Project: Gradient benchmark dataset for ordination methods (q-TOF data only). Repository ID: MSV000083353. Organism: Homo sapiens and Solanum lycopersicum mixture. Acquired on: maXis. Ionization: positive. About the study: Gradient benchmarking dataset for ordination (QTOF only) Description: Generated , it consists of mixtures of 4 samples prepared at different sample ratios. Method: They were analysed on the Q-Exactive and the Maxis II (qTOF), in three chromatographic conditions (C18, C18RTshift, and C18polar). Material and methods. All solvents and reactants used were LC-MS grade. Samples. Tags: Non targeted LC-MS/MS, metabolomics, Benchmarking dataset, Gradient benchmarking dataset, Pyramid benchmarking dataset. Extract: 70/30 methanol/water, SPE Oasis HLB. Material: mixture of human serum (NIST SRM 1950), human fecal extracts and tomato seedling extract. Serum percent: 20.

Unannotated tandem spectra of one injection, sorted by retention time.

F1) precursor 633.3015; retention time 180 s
++++, above 60% of base peak at m/z 401.138 508.210.
+++, 25-60% at m/z 383.127 402.143 509.211.
++, 5-25% at m/z 147.042 180.106 255.208 383.075 384.136 424.152 470.267 508.164 526.194 569.323 576.387 595.354 622.014.

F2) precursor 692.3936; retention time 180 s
++++, above 60% of base peak at m/z 133.085 177.111.
+++, 25-60% at m/z 144.078 221.138 540.006 622.026 689.375 689.881.
++, 5-25% at m/z 89.060 166.092 178.112 188.103 210.116 265.166 287.149 398.089 602.021 690.374.

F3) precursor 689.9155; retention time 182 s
++++, above 60% of base peak at m/z 133.086 177.111.
+++, 25-60% at m/z 175.097 221.140 602.031.
++, 5-25% at m/z 89.058 144.078 177.057 210.116 265.168 283.172 375.202 430.339 520.003 540.005 551.290 622.012 648.975.

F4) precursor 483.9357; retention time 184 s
++++, above 60% of base peak at m/z 133.086 177.112 483.931.
+++, 25-60% at m/z 189.042 207.054 233.068 251.080 277.090 482.257.
++, 5-25% at m/z 138.033 145.016 147.039 196.087 259.080 262.125 409.169 481.250 481.932.

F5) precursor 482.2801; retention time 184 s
++++, above 60% of base peak at m/z 133.086 177.113 251.080 277.097.
+++, 25-60% at m/z 207.054 221.140 233.067 240.116 321.120.
++, 5-25% at m/z 147.039 152.061 174.078 189.045 196.091 218.098 262.126 409.177 479.234.

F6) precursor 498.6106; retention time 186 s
++++, above 60% of base peak at m/z 133.085 277.095 496.934 498.607.
+++, 25-60% at m/z 89.060 144.075 177.114 207.055 221.137 233.071 251.080 481.259 496.597.
++, 5-25% at m/z 182.060 188.101 189.045 240.115 321.119.

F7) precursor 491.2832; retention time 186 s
++++, above 60% of base peak at m/z 133.086.
+++, 25-60% at m/z 177.113 474.359.
++, 5-25% at m/z 89.059 144.078 152.057 178.115 196.087 221.136 233.071 277.095 283.177 375.203 391.193 393.209 437.233 479.240 481.269.

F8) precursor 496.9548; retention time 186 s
++++, above 60% of base peak at m/z 133.086 177.113 251.080.
+++, 25-60% at m/z 89.061 144.076 174.072 188.104 196.092 207.053 233.070 277.096 321.118.
++, 5-25% at m/z 138.028 163.026 189.043 240.112 365.145 416.349.

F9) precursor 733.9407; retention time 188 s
++++, above 60% of base peak at m/z 133.086.
+++, 25-60% at m/z 177.113.
++, 5-25% at m/z 89.064 124.082 133.059 135.090 144.079 175.096 178.111 186.133 219.120 221.139 231.137 283.175 298.097 440.095 622.034 733.931.

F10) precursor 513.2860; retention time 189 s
++++, above 60% of base peak at m/z 133.086 513.282.
+++, 25-60% at m/z 177.112 251.081 511.276 511.612.
++, 5-25% at m/z 89.059 166.090 188.103 189.043 204.074 207.053 221.137 233.070 277.099 283.169 321.121 481.257.

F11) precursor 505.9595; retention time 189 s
++++, above 60% of base peak at m/z 133.086.
+++, 25-60% at m/z 177.113.
++, 5-25% at m/z 89.062 174.074 178.112 207.056 210.114 221.139 251.078 277.095 283.174 287.144 391.195 419.225 435.220 463.254 479.254 481.270.

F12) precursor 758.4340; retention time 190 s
++++, above 60% of base peak at m/z 758.428.
+++, 25-60% at m/z 133.084 177.114.
++, 5-25% at m/z 87.043 89.061 135.097 178.112 188.106 221.139 222.140 239.148 245.125 283.171 401.182 450.216 564.156 622.023 755.401.

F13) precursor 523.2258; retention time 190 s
++++, above 60% of base peak at m/z 294.113.
+++, 25-60% at m/z 107.050 133.085 177.111 188.071 236.106 400.151.
++, 5-25% at m/z 144.080 166.092 196.084 221.138 237.109 252.100 277.101 295.115 419.218 463.249 520.773.

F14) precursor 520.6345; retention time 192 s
++++, above 60% of base peak at m/z 133.086 177.113.
+++, 25-60% at m/z 89.061 221.139.
++, 5-25% at m/z 144.076 174.076 261.128 277.096 283.177 294.110 309.191 393.210 400.151 419.227 437.234 463.254 479.244 481.260.

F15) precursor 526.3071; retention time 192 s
++++, above 60% of base peak at m/z 133.086.
+++, 25-60% at m/z 177.112 221.142.
++, 5-25% at m/z 89.062 107.048 144.077 147.042 197.085 210.113 233.062 277.096 294.113 321.125 349.181 437.227 479.237 481.260 523.259.

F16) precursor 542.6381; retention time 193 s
++++, above 60% of base peak at m/z 542.632.
+++, 25-60% at m/z 133.085 177.113 540.630 540.963.
++, 5-25% at m/z 89.060 138.033 144.077 156.079 166.090 188.102 199.097 221.136 233.070 251.084 277.095 283.178 510.334.

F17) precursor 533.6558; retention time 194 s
++++, above 60% of base peak at m/z 133.086 177.111.
+++, 25-60% at m/z 89.061 144.077 221.140.
++, 5-25% at m/z 131.072 152.061 174.072 196.084 199.096 265.164 283.173 349.180 391.191 393.208 437.234 481.259 525.286.

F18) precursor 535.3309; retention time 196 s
++++, above 60% of base peak at m/z 133.085.
+++, 25-60% at m/z 87.045 89.061 177.111.
++, 5-25% at m/z 89.045 102.068 113.060 117.093 124.084 134.088 221.142 239.151.
+, below 5% at m/z 114.063 131.068 159.097 178.116 195.122 283.167.

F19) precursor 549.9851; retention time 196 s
++++, above 60% of base peak at m/z 133.085 177.112.
+++, 25-60% at m/z 144.077 166.090 221.140.
++, 5-25% at m/z 89.061 131.072 188.104 265.166 283.177 298.168 309.193 393.210 419.224 422.246 435.221 437.240 525.287.

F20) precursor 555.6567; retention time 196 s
++++, above 60% of base peak at m/z 133.086 177.112.
+++, 25-60% at m/z 144.078 166.088 221.140 251.081 277.100.
++, 5-25% at m/z 89.060 102.068 182.059 188.102 196.089 210.116 233.075 391.192 393.211 435.220 481.264.

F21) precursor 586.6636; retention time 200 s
++++, above 60% of base peak at m/z 586.658.
++, 5-25% at m/z 133.086 144.076 166.090 177.111 188.104 210.118 221.137 558.015 584.651 584.988.
+, below 5% at m/z 89.060 147.038 178.114 232.130 283.174 331.177 569.311.

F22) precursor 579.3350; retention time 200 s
++++, above 60% of base peak at m/z 133.086 177.113.
+++, 25-60% at m/z 144.075.
++, 5-25% at m/z 89.061 166.092 178.116 188.104 199.095 210.117 221.138 283.178 287.147 393.209 507.275 523.271 551.310 560.397 569.316.

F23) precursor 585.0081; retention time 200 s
++++, above 60% of base peak at m/z 133.086 177.112 188.104.
+++, 25-60% at m/z 144.078 166.090 210.119 221.138 558.023.
++, 5-25% at m/z 89.061 199.094 232.130 251.081 283.175 419.227 481.265 569.309.

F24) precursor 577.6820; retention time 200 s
++++, above 60% of base peak at m/z 133.085 177.112.
+++, 25-60% at m/z 89.061 221.138.
++, 5-25% at m/z 102.067 144.078 166.090 174.073 188.104 196.085 239.152 243.125 255.209 283.183 375.201 435.222 437.236 481.262.

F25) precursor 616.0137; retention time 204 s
++++, above 60% of base peak at m/z 177.114 616.007.
+++, 25-60% at m/z 133.088 144.077 221.139.
++, 5-25% at m/z 89.060 166.091 182.060 188.101 204.073 210.119 232.127 233.072 254.142 525.282 613.352 613.998 614.340.

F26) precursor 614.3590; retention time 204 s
++++, above 60% of base peak at m/z 133.085 177.113.
+++, 25-60% at m/z 188.104.
++, 5-25% at m/z 89.062 113.062 117.092 144.080 166.091 199.091 210.119 221.139 243.117 251.079 277.087 321.060 331.168 391.188 419.223.

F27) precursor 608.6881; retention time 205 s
++++, above 60% of base peak at m/z 133.086 177.112.
+++, 25-60% at m/z 89.061 221.139.
++, 5-25% at m/z 133.066 144.076 166.086 180.101 188.105 199.090 283.179 303.153 321.076 331.171 391.195 482.268 523.271 551.307.

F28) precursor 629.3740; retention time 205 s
++++, above 60% of base peak at m/z 133.087 177.112.
+++, 25-60% at m/z 144.077 166.091 188.104 221.135.
++, 5-25% at m/z 89.060 210.117 232.129 254.141 283.174 309.187 349.178 393.208 435.224 507.277 523.269 569.305.

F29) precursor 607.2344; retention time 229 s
++++, above 60% of base peak at m/z 315.051.
+++, 25-60% at m/z 464.221.
++, 5-25% at m/z 168.103 180.104 299.139 301.155 316.056 348.206 392.197 465.226 466.210 480.129 589.297 590.305.
+, below 5% at m/z 287.150 293.189 346.196 405.197.

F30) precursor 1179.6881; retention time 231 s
++++, above 60% of base peak at m/z 437.305 455.315 481.294.
+++, 25-60% at m/z 187.148 201.166 247.169 391.303 409.312 419.295 435.293 438.305 453.302 456.323 471.310 499.307.
++, 5-25% at m/z 235.136 451.283 482.297.

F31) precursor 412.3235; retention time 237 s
++++, above 60% of base peak at m/z 412.321.
+++, 25-60% at m/z 112.076.
++, 5-25% at m/z 105.069 120.075 124.109 135.038 166.119 169.065 180.070 201.059 211.156 226.122 235.121 271.202 272.206 273.217 359.129 360.893.

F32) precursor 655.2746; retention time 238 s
++++, above 60% of base peak at m/z 177.055.
+++, 25-60% at m/z 178.060.
++, 5-25% at m/z 123.037 145.030 165.064 176.080 178.104 271.108 295.205 301.187 368.087 441.058 458.252 478.957 492.206 602.071 622.040 653.314.

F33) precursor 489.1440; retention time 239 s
++++, above 60% of base peak at m/z 413.279 430.330.
+++, 25-60% at m/z 107.048 119.085 137.026 147.120 161.134 189.130 217.152 251.133 255.210 273.223 283.191 431.335 454.279 470.279 471.281 489.148.

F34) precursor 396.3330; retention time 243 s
++++, above 60% of base peak at m/z 237.112 339.219.
+++, 25-60% at m/z 113.969 133.966 142.038 157.106 167.024 205.149 211.076 212.749 213.162 276.076 279.099 330.319 331.151 337.009 337.198 394.310.

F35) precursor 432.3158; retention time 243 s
++++, above 60% of base peak at m/z 414.335.
+++, 25-60% at m/z 162.131 415.342.
++, 5-25% at m/z 147.115 161.135 163.134 177.128 213.163 255.201 271.095 271.213 273.229 274.218 321.263 396.329 412.327 416.344 430.325.

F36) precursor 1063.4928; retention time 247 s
++++, above 60% of base peak at m/z 445.295.
++, 5-25% at m/z 145.048 295.106 325.114 331.227 427.283 446.294 607.353.
+, below 5% at m/z 115.041 127.038 155.069 163.062 313.215 428.286 447.301 608.353.

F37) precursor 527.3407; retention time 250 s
++++, above 60% of base peak at m/z 527.335.
++, 5-25% at m/z 135.116 145.101 149.064 156.082 160.123 164.074 173.134 239.095 266.224 337.200 437.295 455.301 456.312 473.318 474.311 483.329 525.268.

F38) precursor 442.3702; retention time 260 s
++++, above 60% of base peak at m/z 442.367.
++, 5-25% at m/z 119.084 121.097 133.100 157.020 159.104 179.066 209.074 269.171 272.112 283.122 286.168 287.183 302.061 315.146 315.176 381.211 394.018.

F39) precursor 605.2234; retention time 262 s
++++, above 60% of base peak at m/z 480.129.
+++, 25-60% at m/z 481.131.
++, 5-25% at m/z 129.105 211.095 271.144 278.133 289.151 315.048 329.084 406.098 435.125 478.131 478.162 479.117 481.184 482.132.
+, below 5% at m/z 155.068 297.129.

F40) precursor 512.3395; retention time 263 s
++++, above 60% of base peak at m/z 184.074.
++, 5-25% at m/z 104.109 124.997 185.079 512.343.
+, below 5% at m/z 161.133 252.179 328.268 494.322.

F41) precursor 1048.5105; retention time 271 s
++++, above 60% of base peak at m/z 429.301.
+++, 25-60% at m/z 315.232 430.305 591.353.
++, 5-25% at m/z 138.053 144.065 145.046 204.088 217.080 255.204 274.092 295.107 297.220 325.110 411.291 431.302 477.286 592.359.

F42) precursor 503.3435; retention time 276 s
++++, above 60% of base peak at m/z 255.187.
+++, 25-60% at m/z 256.192.
++, 5-25% at m/z 378.254 379.261 503.341.
+, below 5% at m/z 273.223 444.304 501.328.

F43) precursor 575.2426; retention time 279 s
++++, above 60% of base peak at m/z 330.099 450.156.
+++, 25-60% at m/z 451.154.
++, 5-25% at m/z 98.979 116.984 130.055 143.123 147.119 148.075 148.122 166.087 181.130 205.168 319.124 331.104 337.105 339.220 451.113.

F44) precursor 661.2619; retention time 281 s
++++, above 60% of base peak at m/z 619.238 620.243.
++, 5-25% at m/z 162.058 203.122 325.087 341.183 487.148 559.184 559.225 560.216 561.220 587.229 602.038 619.155 621.240 622.068 622.247 661.256.

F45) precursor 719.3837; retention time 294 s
++++, above 60% of base peak at m/z 409.164.
+++, 25-60% at m/z 333.206 410.165.
++, 5-25% at m/z 334.205.
+, below 5% at m/z 86.099 137.058 333.151 334.265 360.165 377.086 379.257 411.178 443.167 466.220.

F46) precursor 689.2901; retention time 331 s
++++, above 60% of base peak at m/z 689.281.
++, 5-25% at m/z 556.192 630.227 657.257 658.263 659.261 660.267 671.270 672.270.
+, below 5% at m/z 557.205 558.211 559.195 602.023 643.240 658.177 661.261 673.269 674.260.

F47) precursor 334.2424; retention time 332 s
++++, above 60% of base peak at m/z 334.238.
+++, 25-60% at m/z 123.045.
++, 5-25% at m/z 86.098.
+, below 5% at m/z 110.031 111.042 112.076 121.103 124.033 147.953 151.106 155.068 156.136 212.233 224.199 261.086 313.209 315.222 331.220.

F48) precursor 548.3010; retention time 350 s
++++, above 60% of base peak at m/z 548.301.
++, 5-25% at m/z 287.144 300.192 494.005 512.283 530.284 531.290 545.342 546.350.
+, below 5% at m/z 107.085 193.078 239.092 257.171 297.114 313.057 346.075 411.113 513.268.

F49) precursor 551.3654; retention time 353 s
++++, above 60% of base peak at m/z 136.113 180.103.
+++, 25-60% at m/z 259.182.
++, 5-25% at m/z 137.114 181.105 252.162 260.188 301.191 426.279 449.263 548.303 549.300.
+, below 5% at m/z 130.010 133.971 135.084 177.164 300.181 427.283.

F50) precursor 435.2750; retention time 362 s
++++, above 60% of base peak at m/z 435.271.
++, 5-25% at m/z 93.071 105.074 147.116 149.133 161.135 185.137 229.202 255.207 295.150 318.283 333.238 334.242 357.238 357.276 375.246 376.255 383.330.

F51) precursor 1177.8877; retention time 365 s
++++, above 60% of base peak at m/z 357.279.
+++, 25-60% at m/z 358.282.
++, 5-25% at m/z 339.269 375.290 785.592.
+, below 5% at m/z 359.287 376.293 786.595.

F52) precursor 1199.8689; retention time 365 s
++++, above 60% of base peak at m/z 415.282.
+++, 25-60% at m/z 416.286.
++, 5-25% at m/z 433.293 807.573 808.577.
+, below 5% at m/z 417.289.

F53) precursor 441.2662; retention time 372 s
++++, above 60% of base peak at m/z 155.011 299.258.
+++, 25-60% at m/z 98.985.
++, 5-25% at m/z 173.022 268.265 300.261 301.264.
+, below 5% at m/z 95.086 156.014 229.051 269.268.

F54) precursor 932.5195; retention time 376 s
++++, above 60% of base peak at m/z 187.107.
+++, 25-60% at m/z 209.092.
++, 5-25% at m/z 129.103 155.069 181.096 188.110 210.096 286.173 298.141 316.148 428.255 473.327 499.287 500.219 607.282 613.294 646.352 721.349.

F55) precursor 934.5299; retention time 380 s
++++, above 60% of base peak at m/z 187.108 371.136 484.221.
+++, 25-60% at m/z 456.223 494.332 597.300.
++, 5-25% at m/z 171.112 181.097 184.074 188.112 274.082 343.143 372.137 485.226 598.301 600.340 737.366 826.406.

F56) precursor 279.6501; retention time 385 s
++++, above 60% of base peak at m/z 184.074.
+++, 25-60% at m/z 104.106 125.000 240.105.
++, 5-25% at m/z 105.109 112.993 118.921 149.015 154.946 172.953 180.960 181.029 190.961 198.967 201.046 214.963 216.974 219.051.

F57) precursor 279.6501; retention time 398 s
++++, above 60% of base peak at m/z 184.073.
+++, 25-60% at m/z 104.107 190.962 198.968 216.978.
++, 5-25% at m/z 112.991 118.922 125.000 131.001 136.931 149.012 154.942 162.947 172.953 180.957 192.955 210.967 228.981.

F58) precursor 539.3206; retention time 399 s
++++, above 60% of base peak at m/z 483.248.
+++, 25-60% at m/z 104.108.
++, 5-25% at m/z 146.982 184.074 337.205 337.272 473.198 484.251 502.331.
+, below 5% at m/z 86.097 216.976 240.098 439.221 537.306.

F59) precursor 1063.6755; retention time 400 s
++++, above 60% of base peak at m/z 520.339 544.338.
+++, 25-60% at m/z 104.108 184.074 521.344 545.344.
++, 5-25% at m/z 483.245 484.247 502.330 542.319 543.315 546.341 566.319 1063.674.
+, below 5% at m/z 105.113 185.078 507.249 622.031.

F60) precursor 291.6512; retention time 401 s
++++, above 60% of base peak at m/z 184.073.
+++, 25-60% at m/z 104.109 136.934 172.953 190.963 198.967 216.978 228.979.
++, 5-25% at m/z 105.069 107.088 112.991 120.935 125.000 130.999 131.089 162.947 180.944 210.967.
